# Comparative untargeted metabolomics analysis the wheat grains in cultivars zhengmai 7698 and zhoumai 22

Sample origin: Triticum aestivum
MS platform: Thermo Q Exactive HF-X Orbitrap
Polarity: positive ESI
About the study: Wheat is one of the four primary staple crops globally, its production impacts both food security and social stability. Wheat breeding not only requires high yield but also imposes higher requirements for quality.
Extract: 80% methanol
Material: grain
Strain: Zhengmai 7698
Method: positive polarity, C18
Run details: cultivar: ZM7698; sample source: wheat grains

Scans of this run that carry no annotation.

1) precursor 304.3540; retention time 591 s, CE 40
216.028 100
300.955 52

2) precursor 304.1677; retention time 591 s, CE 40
216.050 100

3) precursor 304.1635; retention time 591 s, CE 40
216.043 100
300.972 41

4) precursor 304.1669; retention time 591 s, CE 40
304.261 100
304.344 1
304.179 1
304.195 1
304.326 1

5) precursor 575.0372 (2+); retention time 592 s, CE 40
433.900 100
434.401 69
302.269 63
293.264 57
575.037 31
302.771 29
293.765 29
322.259 23
434.902 22
442.905 15
340.270 11
443.407 10
303.270 9
311.275 9
309.277 8
294.265 8
323.261 6
170.639 6

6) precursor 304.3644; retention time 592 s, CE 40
216.042 100
300.968 20

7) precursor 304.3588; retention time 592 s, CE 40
216.037 100

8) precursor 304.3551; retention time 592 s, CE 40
216.054 100
216.016 71

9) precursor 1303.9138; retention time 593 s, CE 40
184.073 100
782.569 27
125.000 20
522.356 18
104.107 15
1303.919 9

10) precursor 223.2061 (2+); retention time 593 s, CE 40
223.206 100
69.071 41
83.086 27
97.065 22
55.055 21
83.050 20
205.196 19
81.071 16
97.102 16
95.086 15
135.117 14
109.102 14
121.101 12
67.055 10
111.081 10
93.070 10
57.071 10
149.133 9

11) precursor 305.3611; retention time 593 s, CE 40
216.001 100
216.039 98
300.957 58
56.017 36

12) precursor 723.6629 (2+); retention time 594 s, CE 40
301.253 100
441.889 59
169.622 53
442.391 41
301.755 40
160.617 31
178.627 13
170.124 9
442.892 7
302.256 6
300.962 5
161.119 5

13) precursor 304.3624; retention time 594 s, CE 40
214.043 100
214.069 74
300.964 46

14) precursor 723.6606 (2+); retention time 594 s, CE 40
301.253 100
441.889 66
169.622 57
301.755 39
442.390 39
213.513 27
160.617 25
178.628 20
442.892 9
170.124 8
300.956 7
161.119 4
176.630 4

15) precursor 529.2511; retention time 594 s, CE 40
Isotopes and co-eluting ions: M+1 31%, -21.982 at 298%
437.204 100
198.974 97
529.252 88
124.938 14
461.205 7
438.208 5

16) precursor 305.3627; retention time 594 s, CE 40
216.024 100
300.971 40
215.994 33
216.056 20
292.175 16
53.014 15
85.967 15
69.090 14
70.946 14

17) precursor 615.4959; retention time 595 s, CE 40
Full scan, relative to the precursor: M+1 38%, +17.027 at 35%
615.494 100
300.946 1
81.070 1
67.055 1
300.986 1
184.074 1
107.085 1

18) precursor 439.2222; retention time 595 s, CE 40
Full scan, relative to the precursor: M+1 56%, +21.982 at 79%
439.222 100
176.993 9
90.977 5
158.964 2
304.261 2
214.256 1
300.951 1

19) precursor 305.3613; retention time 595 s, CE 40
216.025 100
215.987 39
300.976 32

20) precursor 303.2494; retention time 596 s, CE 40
303.250 100
216.043 21
76.067 16
76.062 14
216.079 14
170.124 10
300.949 9
300.984 7
60.958 6
171.121 5
163.114 5
216.012 4

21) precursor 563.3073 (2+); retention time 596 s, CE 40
282.279 100
83.086 13
265.253 12
97.102 11
247.242 9
213.481 9
95.086 9
135.117 7
81.071 7
121.102 6
100.076 5
149.133 5
114.092 4
111.117 4
109.101 4

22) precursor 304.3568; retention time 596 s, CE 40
216.521 100

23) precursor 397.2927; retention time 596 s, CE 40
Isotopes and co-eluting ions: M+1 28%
397.292 100
366.232 12
338.236 8
84.960 4
214.878 3
320.226 2
336.221 2
318.211 1
56.965 1
300.945 1

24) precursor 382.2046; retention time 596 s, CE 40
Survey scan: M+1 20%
354.209 100
382.204 43
89.964 21
72.938 19
350.254 19
352.194 13
322.259 12
128.964 12
355.212 11
368.265 10
340.270 9
131.974 6
90.948 5
368.223 5
172.006 5
173.985 4
113.964 4
145.990 4

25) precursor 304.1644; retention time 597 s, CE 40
216.044 100
300.973 23

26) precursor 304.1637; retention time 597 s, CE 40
300.983 100
300.941 52

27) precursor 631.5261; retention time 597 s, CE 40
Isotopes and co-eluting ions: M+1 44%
350.254 100
322.259 74
340.270 63
368.265 60
320.244 25
631.522 18
386.275 10
382.281 10
351.256 8
304.250 7
302.235 6
323.263 6
354.285 6
338.254 6
369.268 6
300.960 5
341.271 5
318.227 4

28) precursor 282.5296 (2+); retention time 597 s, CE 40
69.071 100
83.086 93
97.102 77
265.253 75
247.242 71
57.071 61
55.055 50
95.086 45
81.070 39
71.086 36
111.117 36
135.117 36
114.092 34
100.076 30
121.101 30
149.133 30
109.102 28
97.065 25

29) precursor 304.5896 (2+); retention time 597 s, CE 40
300.943 100
300.987 67

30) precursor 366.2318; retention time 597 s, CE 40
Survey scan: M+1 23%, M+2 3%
366.232 100
338.237 89
84.960 45
320.226 29
336.221 15
318.210 10
339.240 7
56.966 6

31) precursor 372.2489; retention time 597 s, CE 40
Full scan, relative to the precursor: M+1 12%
90.977 100
304.261 41
214.995 7

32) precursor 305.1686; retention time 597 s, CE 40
300.965 100
218.954 22
193.202 20
51.082 20

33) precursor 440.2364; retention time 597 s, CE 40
90.977 100
158.964 45
304.261 31
214.256 10

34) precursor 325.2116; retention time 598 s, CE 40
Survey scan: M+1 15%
325.211 100
300.974 1

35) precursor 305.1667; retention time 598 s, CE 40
216.036 100
216.002 95
300.961 90
216.077 55
69.018 38
212.845 37
215.969 35
93.101 33

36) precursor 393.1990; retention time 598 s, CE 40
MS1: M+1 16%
325.211 100
326.215 9
90.977 5

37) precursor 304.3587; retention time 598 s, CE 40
216.038 100
300.956 44

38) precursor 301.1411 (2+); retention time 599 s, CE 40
169.622 100
178.627 35
160.617 34
301.142 22
170.124 14
176.630 9
56.966 6
179.129 5
161.118 5
213.707 4

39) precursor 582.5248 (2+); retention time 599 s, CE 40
301.253 100
169.622 52
441.889 45
301.754 24
160.617 22
442.390 17
178.627 16
170.124 6
176.630 5

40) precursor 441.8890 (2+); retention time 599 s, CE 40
301.253 100
169.622 49
301.755 32
160.617 19
178.627 15
441.889 9
170.124 7
176.630 5
213.589 4

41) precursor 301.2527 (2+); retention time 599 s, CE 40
301.252 100
169.622 61
160.617 20
178.627 19
170.124 9
176.630 7
161.118 3
56.966 3
179.129 3

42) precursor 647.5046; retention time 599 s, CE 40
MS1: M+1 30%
366.232 100
338.237 77
84.960 22
320.226 22
336.221 11
215.773 8
318.211 6
367.235 5
215.798 5
300.965 4
339.240 4

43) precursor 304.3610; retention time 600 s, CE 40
300.975 100

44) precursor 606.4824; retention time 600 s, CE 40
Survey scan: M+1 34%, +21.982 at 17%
325.211 100
300.950 9
325.754 6
326.216 5
324.191 5
300.992 5

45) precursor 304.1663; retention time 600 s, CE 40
215.266 100
216.024 61
300.951 55

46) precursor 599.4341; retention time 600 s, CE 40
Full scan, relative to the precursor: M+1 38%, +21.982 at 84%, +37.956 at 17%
319.195 100
337.205 73
599.427 20
56.966 11
351.221 8
67.055 4

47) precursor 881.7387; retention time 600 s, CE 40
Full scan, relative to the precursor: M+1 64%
319.194 100
337.205 80
600.467 38
300.956 26
711.732 9
351.221 9
320.199 4

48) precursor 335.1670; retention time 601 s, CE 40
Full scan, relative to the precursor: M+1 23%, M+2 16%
335.167 100
321.228 96
303.217 36
333.151 15
331.136 6
72.937 5
322.229 4
283.115 4

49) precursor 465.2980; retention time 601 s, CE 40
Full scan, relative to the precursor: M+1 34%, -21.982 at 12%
465.294 100
433.345 3
214.070 2
447.285 1
337.202 1
319.191 1
300.954 1
214.035 1
451.180 1
405.271 1

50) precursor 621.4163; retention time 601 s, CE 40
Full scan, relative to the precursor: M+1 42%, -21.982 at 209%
621.413 100
69.048 2
69.043 2
300.961 1

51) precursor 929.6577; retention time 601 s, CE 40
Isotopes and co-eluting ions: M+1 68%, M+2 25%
325.212 100
627.434 37
929.657 17

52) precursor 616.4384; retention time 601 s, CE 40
335.167 100
333.151 17
331.136 7
300.951 6
336.170 5
321.227 4

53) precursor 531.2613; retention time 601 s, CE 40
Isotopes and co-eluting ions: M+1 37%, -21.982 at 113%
531.261 100
59.027 3
515.230 2
59.030 2
439.214 1
516.239 1

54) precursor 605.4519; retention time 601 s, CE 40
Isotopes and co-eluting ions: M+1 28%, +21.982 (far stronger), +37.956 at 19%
325.212 100
218.118 28
323.188 27
324.191 18
342.202 16
341.198 16
300.963 15
218.145 14
60.958 6
60.065 6
204.163 5

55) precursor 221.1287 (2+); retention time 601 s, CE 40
221.129 100
58.066 22
90.977 12
138.091 3
95.086 3
81.070 2
96.081 2
109.102 2
160.075 2
300.973 1
162.128 1
67.055 1
74.061 1
148.076 1

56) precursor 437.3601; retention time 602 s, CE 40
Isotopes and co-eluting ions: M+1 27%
437.361 100
214.812 6
135.003 5
300.950 1
80.949 1
124.937 1
325.212 1
319.197 1
303.121 1
337.206 1

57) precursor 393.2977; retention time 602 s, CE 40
325.211 100
393.297 21
326.215 13
90.977 5

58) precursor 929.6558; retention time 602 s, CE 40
325.211 100
627.434 39
929.657 15

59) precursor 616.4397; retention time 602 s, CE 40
335.167 100
300.954 20
333.151 16
321.227 7

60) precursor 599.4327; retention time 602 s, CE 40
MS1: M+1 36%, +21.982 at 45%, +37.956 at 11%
319.194 100
599.425 75
337.205 72
56.966 9
351.220 6
81.071 5
